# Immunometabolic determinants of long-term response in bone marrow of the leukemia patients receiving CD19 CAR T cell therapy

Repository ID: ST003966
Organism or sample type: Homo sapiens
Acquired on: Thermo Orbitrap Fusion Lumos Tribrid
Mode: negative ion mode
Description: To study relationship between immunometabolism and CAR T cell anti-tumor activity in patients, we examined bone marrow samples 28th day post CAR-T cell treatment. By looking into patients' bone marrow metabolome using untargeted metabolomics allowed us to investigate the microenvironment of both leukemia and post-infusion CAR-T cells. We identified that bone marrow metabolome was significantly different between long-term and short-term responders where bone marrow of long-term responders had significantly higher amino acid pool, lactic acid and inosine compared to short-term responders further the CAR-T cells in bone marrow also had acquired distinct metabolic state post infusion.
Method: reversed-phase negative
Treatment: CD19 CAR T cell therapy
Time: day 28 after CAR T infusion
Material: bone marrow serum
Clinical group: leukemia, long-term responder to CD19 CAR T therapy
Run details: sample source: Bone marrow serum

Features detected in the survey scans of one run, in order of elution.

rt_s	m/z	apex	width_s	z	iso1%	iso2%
100	238.0254	1.0e6	3	1	9	32
100	552.1106	8.4e5	2	-	-	-
100	500.0793	7.5e5	2	-	-	-
100	543.0946	6.9e5	2	-	-	-
100	469.0734	6.2e5	2	1	29	-
100	482.1159	5.5e5	2	-	-	-
100	227.9606	4.7e5	3	-	-	-
100	257.0779	4.0e5	2	-	-	-
100	397.9975	4.0e5	2	-	-	-
100	574.0924	4.0e5	2	-	-	-
100	549.0781	3.8e5	2	-	-	-
100	601.1098	3.5e5	2	-	-	-
100	202.0485	3.4e5	3	-	-	-
100	408.0264	3.4e5	3	-	-	-
100	398.9810	3.4e5	3	-	-	-
100	417.0423	3.2e5	2	-	-	-
100	376.9989	3.1e5	3	-	-	-
100	389.0497	3.0e5	2	-	-	-
100	247.9847	2.9e5	3	-	-	-
100	365.0291	2.9e5	2	-	-	-
100	459.0452	2.7e5	2	-	-	-
100	405.1048	2.7e5	2	-	-	-
100	391.0437	2.5e5	2	-	-	-
100	441.0814	2.2e5	2	-	-	-
100	129.0323	2.1e5	2	-	-	-
100	545.0533	2.0e5	2	-	-	-
100	399.0789	1.9e5	2	-	-	-
100	308.0990	1.8e5	3	-	-	-
100	394.9558	1.8e5	3	-	-	-
100	495.0890	1.7e5	2	-	-	-
100	580.0548	1.7e5	2	-	-	-
100	443.0759	1.6e5	2	-	-	-
100	196.0227	9.7e5	4	-	-	-
100	286.1747	6.0e5	3	-	-	-
100	235.9681	6.0e5	4	-	-	-
100	264.0101	3.2e5	3	-	-	-
100	272.9577	2.2e5	5	-	-	-
100	281.9734	2.0e5	4	-	-	-
100	319.0054	2.0e5	3	-	-	-
100	267.9530	1.8e5	3	-	-	-
101	290.8740	6.9e5	3	-	-	-
101	288.8770	6.4e5	3	-	-	-
101	292.8712	1.8e5	5	-	-	-
101	478.9226	4.6e5	3	-	-	-
101	160.0616	3.6e5	3	-	-	-
101	212.9108	2.6e5	6	-	-	-
101	154.9739	2.1e5	4	-	-	-
101	507.8759	1.9e5	2	-	-	-
101	411.8939	1.8e5	2	-	-	-
101	152.9782	1.8e5	5	-	-	-
102	402.8990	6.1e5	3	1	12	-
102	384.9354	5.6e5	4	-	-	-
102	538.8740	4.8e5	3	-	-	-
102	266.9237	4.6e5	6	-	-	-
102	382.9401	3.7e5	4	-	-	-
102	180.9733	3.2e5	7	-	-	-
102	334.9114	2.5e5	4	-	-	-
102	351.8435	2.5e5	5	-	-	-
102	410.9354	2.3e5	3	-	-	-
102	146.9831	1.9e5	5	-	-	-
102	520.9104	1.8e5	3	-	-	-
103	333.8386	1.7e5	5	-	-	-
103	164.8362	2.2e5	7	-	-	-
103	188.0566	1.9e5	3	-	-	-
103	159.8601	1.8e5	6	-	-	-
103	160.9128	1.6e5	6	-	-	-
104	273.8272	1.2e6	6	1	3	89
104	162.8392	6.7e5	6	-	-	-
104	160.8421	6.6e5	7	-	-	-
104	188.9077	6.6e5	6	-	-	-
104	170.9416	6.5e5	7	1	12	92
104	205.8397	5.4e5	5	-	-	-
104	207.9312	4.6e5	6	-	-	-
104	145.9308	4.5e5	7	-	-	-
104	197.9402	3.8e5	7	-	-	-
104	277.8212	3.3e5	6	-	-	-
104	200.9332	3.2e5	7	-	-	-
104	190.9047	2.8e5	6	-	-	-
104	213.8893	2.8e5	5	-	-	-
104	125.8732	2.8e5	5	-	-	-
104	199.9363	2.8e5	6	1	25	-
104	215.8685	2.3e5	4	-	-	-
104	127.8703	1.8e5	5	-	-	-
104	248.9189	1.7e5	6	-	-	-
104	217.8656	1.7e5	5	-	-	-
104	255.8223	6.9e5	6	-	-	-
104	207.8368	4.7e5	5	-	-	-
104	174.9561	4.4e5	6	-	-	-
104	196.9411	4.2e5	7	-	-	-
104	225.8974	4.0e5	5	-	-	-
104	219.8455	2.2e5	6	-	-	-
104	190.9285	2.0e5	6	-	-	-
104	142.9466	1.9e5	7	-	-	-
104	221.8425	1.7e5	6	-	-	-
105	257.8192	6.8e5	6	-	-	-
105	259.8162	2.5e5	6	-	-	-
105	239.9032	1.8e5	6	-	-	-
105	320.0626	5.3e5	5	1	11	-
105	302.0519	3.6e5	4	1	13	-
105	342.0444	2.1e5	4	1	14	-
